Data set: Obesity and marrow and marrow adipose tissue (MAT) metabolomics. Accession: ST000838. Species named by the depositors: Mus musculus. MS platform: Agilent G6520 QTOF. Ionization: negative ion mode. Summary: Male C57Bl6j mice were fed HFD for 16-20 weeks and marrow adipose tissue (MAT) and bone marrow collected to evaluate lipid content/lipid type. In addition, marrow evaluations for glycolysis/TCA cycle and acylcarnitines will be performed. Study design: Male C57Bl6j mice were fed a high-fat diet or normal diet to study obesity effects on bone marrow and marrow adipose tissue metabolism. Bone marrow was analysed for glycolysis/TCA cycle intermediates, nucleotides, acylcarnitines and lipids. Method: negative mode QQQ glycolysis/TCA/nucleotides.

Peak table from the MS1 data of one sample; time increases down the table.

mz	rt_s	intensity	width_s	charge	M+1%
325.018	1597	9.6e2	22	-	-
94.981	1597	8.7e2	15	-	-
314.907	1597	8.0e2	13	-	-
198.953	1599	8.6e2	25	-	-
503.275	1614	1.0e3	18	-	-
490.283	1622	9.3e2	41	-	-
407.281	1623	1.6e3	70	-	-
957.401	1626	9.0e2	7	-	-
430.974	1626	7.9e2	20	-	-
473.271	1628	8.4e2	38	-	-
227.201	1633	1.4e3	29	-	-
530.319	1633	9.2e2	44	-	-
421.226	1636	1.3e3	31	-	-
433.297	1637	2.5e3	68	-	-
488.284	1637	1.5e3	149	-	-
253.217	1637	1.4e3	12	-	-
241.217	1637	1.3e3	12	-	-
462.276	1637	1.1e3	9	-	-
1022.449	1638	8.1e2	10	-	-
1013.807	1639	2.1e3	11	-	-
297.153	1640	8.7e2	12	-	-
256.237	1642	2.1e3	55	-	-
311.170	1642	1.7e3	19	-	-
176.046	1642	7.9e2	35	-	-
463.270	1643	1.7e3	83	-	-
585.345	1643	8.8e2	16	1	44
462.270	1644	1.1e3	105	-	-
325.022	1644	8.0e2	13	-	-
325.186	1645	1.4e3	13	1	22
284.269	1648	1.6e3	13	-	-
529.291	1649	8.0e2	154	-	-
130.993	1653	8.1e2	15	-	-
380.978	1654	1.3e3	26	-	-
330.980	1654	9.6e2	15	-	-
230.986	1655	1.1e3	69	-	-
515.280	1660	9.0e2	17	-	-
168.989	1661	1.1e3	45	-	-
280.984	1661	8.9e2	87	-	-
489.280	1663	2.2e3	97	-	-
336.898	1664	1.3e3	14	1	27
339.038	1665	8.4e2	13	-	-
444.242	1666	1.1e3	109	-	-
249.032	1667	1.9e3	6	-	-
330.977	1667	7.9e2	23	-	-
59.014	1668	2.6e3	4	-	-
279.231	1668	1.2e3	13	-	-
176.045	1673	1.0e3	25	-	-
197.807	1674	1.1e3	36	-	-
195.811	1674	8.9e2	55	-	-
380.975	1674	8.6e2	24	-	-
530.315	1674	8.0e2	19	-	-
365.890	1676	8.2e2	43	-	-
311.905	1678	9.8e2	66	-	-
59.014	1679	1.2e3	9	-	-
515.282	1679	7.9e2	15	-	-
209.934	1680	1.0e3	88	-	-
513.296	1681	9.1e2	80	-	-
503.277	1683	1.6e3	153	-	-
174.955	1683	1.2e3	57	-	-
116.071	1683	1.1e3	48	-	-
59.014	1686	1.5e3	4	-	-
473.266	1689	8.1e2	11	-	-
346.878	1690	1.1e3	32	-	-
501.267	1690	9.0e2	44	-	-
339.034	1692	1.3e3	59	-	-
249.031	1693	1.7e3	8	-	-
287.912	1694	1.8e3	176	-	-
234.923	1695	2.4e3	406	-	-
59.014	1696	2.2e3	7	-	-
336.896	1696	2.0e3	8	-	-
327.017	1696	1.4e3	119	-	-
345.089	1697	1.2e3	31	-	-
370.870	1698	1.3e3	97	-	-
290.906	1699	8.3e2	46	-	-
515.282	1700	1.0e3	37	-	-
173.958	1704	9.3e2	71	-	-
59.014	1705	2.0e3	4	-	-
463.273	1706	9.8e2	7	-	-
312.907	1707	1.5e3	75	-	-
346.879	1707	9.1e2	52	-	-
501.272	1707	8.8e2	8	-	-
366.888	1708	1.7e3	205	1	29
191.022	1708	8.0e2	9	-	-
489.282	1711	1.4e3	8	-	-
274.052	1711	1.3e3	157	-	-
513.298	1716	8.7e2	83	-	-
280.982	1716	8.2e2	9	-	-
345.091	1717	1.2e3	81	-	-
289.909	1720	1.1e3	132	-	-
270.899	1721	8.0e2	20	-	-
470.258	1726	1.1e3	139	-	-
59.015	1730	1.1e3	18	-	-
339.035	1731	1.2e3	91	-	-
365.891	1731	8.0e2	49	-	-
501.263	1732	9.3e2	10	-	-
293.891	1732	9.0e2	80	-	-
311.168	1733	8.5e2	11	-	-
433.296	1733	7.9e2	52	-	-
396.866	1734	1.2e3	110	-	-
336.899	1745	2.1e3	146	-	-
